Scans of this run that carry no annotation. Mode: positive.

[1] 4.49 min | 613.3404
(613.340 100)

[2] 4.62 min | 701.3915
(701.393 100) (698.362 3)

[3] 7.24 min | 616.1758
(616.176 100) (557.162 48) (558.167 19) (614.182 11) (559.163 5) (543.140 4) (555.167 4)

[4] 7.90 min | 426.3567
(307.262 100) (308.265 26) (426.359 23) (109.101 11) (93.069 5) (309.265 4)

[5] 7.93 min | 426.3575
(307.263 100) (308.265 24) (426.356 15) (109.101 6) (95.086 5) (309.269 4) (151.150 3)

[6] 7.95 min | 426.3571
(307.262 100) (308.265 28) (426.355 19) (107.086 7) (309.266 6) (109.101 5) (137.131 4) (147.115 4) (121.099 3)

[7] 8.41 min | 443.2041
(443.204 100) (142.938 18) (363.245 7) (364.250 4)

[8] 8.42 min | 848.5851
(428.371 100) (309.278 48) (429.376 41) (310.280 16) (437.187 8) (430.379 6) (807.990 5) (341.259 4)

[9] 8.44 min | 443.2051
(443.205 100) (142.938 24) (283.264 5) (363.249 5) (364.251 3) (441.250 2)

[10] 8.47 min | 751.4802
(751.481 100) (749.350 3) (228.204 3) (227.199 2)

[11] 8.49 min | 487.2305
(487.231 100) (419.175 13) (367.279 8) (142.938 8) (383.157 6) (437.187 6) (365.143 5) (485.287 5) (407.273 4) (401.164 4) (420.181 3) (384.155 2) (421.172 2) (383.277 2) (368.288 2)

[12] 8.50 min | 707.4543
(707.453 100) (385.293 3)

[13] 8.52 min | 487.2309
(487.231 100) (419.177 14) (142.938 11) (485.289 11) (365.146 7) (437.189 6) (367.280 6) (401.167 5) (383.152 4) (407.269 4) (420.182 3) (408.278 2) (366.142 2) (438.193 2) (368.284 2)

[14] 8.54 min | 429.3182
(429.317 100) (309.277 53) (310.282 13)

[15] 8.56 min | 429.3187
(429.318 100) (309.278 35) (310.308 27) (311.314 5)

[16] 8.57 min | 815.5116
(815.513 100) (487.228 2)

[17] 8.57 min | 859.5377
(859.537 100) (531.259 7) (353.352 3) (532.258 3)

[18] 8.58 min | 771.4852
(771.486 100) (769.436 2)

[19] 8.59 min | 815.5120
(815.512 100) (487.228 2) (133.088 2) (429.311 1) (812.556 1)

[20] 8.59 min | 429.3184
(429.317 100) (309.278 23) (310.310 19)

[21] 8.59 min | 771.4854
(771.486 100) (769.430 1)

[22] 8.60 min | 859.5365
(859.536 100) (531.254 12) (532.253 4) (353.353 4)

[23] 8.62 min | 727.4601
(727.459 100) (641.347 1) (375.202 1)

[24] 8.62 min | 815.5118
(815.512 100) (291.230 2)

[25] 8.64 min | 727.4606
(727.461 100)

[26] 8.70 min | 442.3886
(309.277 100) (310.281 21) (442.389 13) (311.288 5) (97.103 3)

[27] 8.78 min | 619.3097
(619.310 100) (499.360 7) (500.363 3) (539.357 1) (133.086 1)

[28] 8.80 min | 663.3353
(663.337 100) (543.387 4) (544.391 2) (563.402 1) (561.398 1) (583.377 1)

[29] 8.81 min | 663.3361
(663.336 100) (543.385 5) (544.392 1) (583.377 1) (563.400 1) (133.085 1) (177.114 1) (561.393 1)

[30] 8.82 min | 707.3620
(707.362 100) (587.411 2) (606.428 2) (605.428 2) (184.073 2) (607.426 1) (588.427 1)

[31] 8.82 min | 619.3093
(619.310 100) (499.358 7) (133.086 6)

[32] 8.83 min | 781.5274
(781.529 100) (184.074 4) (311.294 3)

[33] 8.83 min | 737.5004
(737.502 100)

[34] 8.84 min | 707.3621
(707.363 100) (587.416 3) (605.420 2) (606.421 2) (380.347 1) (607.429 1) (177.111 1) (588.415 1) (608.432 1)

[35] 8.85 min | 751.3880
(751.387 100) (631.436 2) (651.456 2) (650.451 2) (649.451 2) (257.247 1) (652.453 1) (133.087 1)

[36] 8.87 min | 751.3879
(751.388 100) (650.451 4) (631.439 2) (651.455 2) (649.447 1) (652.468 1)

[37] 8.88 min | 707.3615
(707.362 100) (184.070 4) (587.414 3) (177.116 2) (667.392 2)

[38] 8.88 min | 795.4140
(795.413 100) (695.479 4) (694.479 3) (675.462 2)

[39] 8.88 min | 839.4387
(839.440 100) (738.500 7) (739.510 5) (133.087 4) (737.502 3)

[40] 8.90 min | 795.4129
(795.413 100) (695.488 4) (675.473 3) (694.483 3)

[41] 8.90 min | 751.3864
(751.386 100) (400.375 5) (401.376 3) (650.459 3)

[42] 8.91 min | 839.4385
(839.437 100) (739.512 5) (738.506 5)

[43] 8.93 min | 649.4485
(649.449 100) (647.412 4)

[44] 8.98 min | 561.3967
(561.397 100)

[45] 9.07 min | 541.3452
(541.345 100) (283.259 8) (133.084 6) (199.133 5) (177.112 5)

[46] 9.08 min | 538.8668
(177.112 100) (166.088 76) (283.267 68) (333.185 65)

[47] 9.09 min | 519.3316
(519.332 100) (517.371 42) (133.086 7) (274.121 7) (177.112 6)

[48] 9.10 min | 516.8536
(133.085 100) (144.074 81) (274.120 77)

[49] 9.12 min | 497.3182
(497.319 100) (133.085 6) (177.114 6) (289.157 5) (377.210 4) (375.194 4)

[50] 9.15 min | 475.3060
(475.305 100) (473.341 30) (177.110 6) (144.075 4) (133.086 4)

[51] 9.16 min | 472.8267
(133.085 100) (311.292 93) (221.139 66) (470.444 53)

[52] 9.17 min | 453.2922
(453.292 100) (133.089 8)

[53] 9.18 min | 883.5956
(883.596 100) (385.180 4)

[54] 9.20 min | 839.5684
(839.571 100) (425.214 1)

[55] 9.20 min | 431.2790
(431.276 100) (311.294 45) (429.317 25) (312.297 11)

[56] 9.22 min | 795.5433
(795.543 100) (425.215 1)

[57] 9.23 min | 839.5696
(839.570 100)

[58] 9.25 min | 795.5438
(795.544 100) (425.214 1)

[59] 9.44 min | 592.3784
(592.378 100) (591.385 6)

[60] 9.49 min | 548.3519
(548.352 100) (133.086 4) (377.217 4) (333.189 4)

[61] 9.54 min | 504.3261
(504.326 100) (177.112 5) (144.077 4) (166.090 3) (311.293 3) (481.261 3) (133.086 2)

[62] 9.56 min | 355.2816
(355.282 100) (338.377 12) (339.377 6)

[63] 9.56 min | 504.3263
(504.324 100) (311.292 5) (377.211 4) (333.186 3)

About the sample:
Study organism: Homo sapiens
Instrument: maXis
Preparation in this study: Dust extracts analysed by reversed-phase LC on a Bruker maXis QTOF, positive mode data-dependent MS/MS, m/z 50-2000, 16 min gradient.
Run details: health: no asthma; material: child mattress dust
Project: Mattress Dust
